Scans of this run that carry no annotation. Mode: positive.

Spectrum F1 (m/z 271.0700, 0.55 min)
152.0707 100
176.0947 22
134.0601 17
219.0769 16
227.0844 15
150.0548 15
237.0875 14
175.0869 9
220.0844 7
128.0707 3
163.0869 3
191.0819 2
149.0706 2
190.9867 2

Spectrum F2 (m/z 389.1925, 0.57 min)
182.0813 100
121.0284 77
165.0549 24
317.1143 9

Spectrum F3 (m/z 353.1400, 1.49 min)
271.1076 100
290.1024 38
243.1134 28
299.1027 25
317.1122 21
335.1248 19
306.0976 13
257.0920 12
336.1084 10
287.1016 10
244.0965 8
229.0973 8
281.0923 4
246.0753 4

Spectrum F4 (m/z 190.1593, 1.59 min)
190.1591 100
162.0552 7
112.9883 5
113.8819 5

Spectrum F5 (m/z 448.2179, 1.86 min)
163.0392 100
301.1759 61
256.1558 16
343.1870 16
325.0920 7
307.0801 3
181.0496 3
302.1617 3
135.0438 3
145.0287 3

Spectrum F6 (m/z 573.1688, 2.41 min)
573.1692 100
379.0904 35
397.1004 16
194.0808 5
193.0107 4
351.0975 4
471.1379 4
500.9725 3
94.0700 3

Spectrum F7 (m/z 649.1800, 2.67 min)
603.1755 100
279.0906 51
297.0997 37
261.0804 23
441.1430 19
333.1007 19
255.0176 9
307.0851 9
325.0971 8
269.0349 7
423.1326 7
84.9595 7
315.1126 6
219.0177 6

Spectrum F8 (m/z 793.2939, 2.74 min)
234.0739 100
793.2916 16
208.0586 14
761.2614 11
179.0555 10
222.0734 5
394.1149 5
562.1803 4
389.1356 4
391.1497 3
586.6727 3
335.0963 3
362.0897 3
130.1441 3

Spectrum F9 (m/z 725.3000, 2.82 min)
371.1242 100
339.0984 57
138.0913 30
357.1085 26
166.0865 21
536.2038 20
301.1158 17
204.0653 16
504.1759 15
319.1290 15
212.0919 13
311.1031 13
259.1079 12
194.0810 12

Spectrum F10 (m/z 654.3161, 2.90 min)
207.0655 100
121.0287 34
182.0815 19
175.0396 16
147.0443 5
161.0951 5
343.9404 4
189.9393 4

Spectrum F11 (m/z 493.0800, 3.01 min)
493.0772 100
255.0160 42
417.0698 28
272.9822 20
196.9744 15
179.0079 13
243.0840 12
261.0946 9
160.9977 6
341.0608 4
320.2649 1
185.0425 1
120.9660 1
138.9303 1

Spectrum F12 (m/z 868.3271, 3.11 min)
563.1910 100
564.1965 37
578.1779 12
164.0715 9
502.1609 8
500.1526 6
460.8957 6
525.3307 6
499.4970 6
345.9923 6
88.0733 5
271.1385 5
284.0903 5
194.2015 5

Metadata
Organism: Cucumis melo (melon)
Acquired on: Q Exactive
Sample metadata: material: leaves; time: 5 days; treatment: Bacillus subtilis triple mutant alone
Dataset: bacterized leaves
Keywords: Leaves changes after bacterization
Accession: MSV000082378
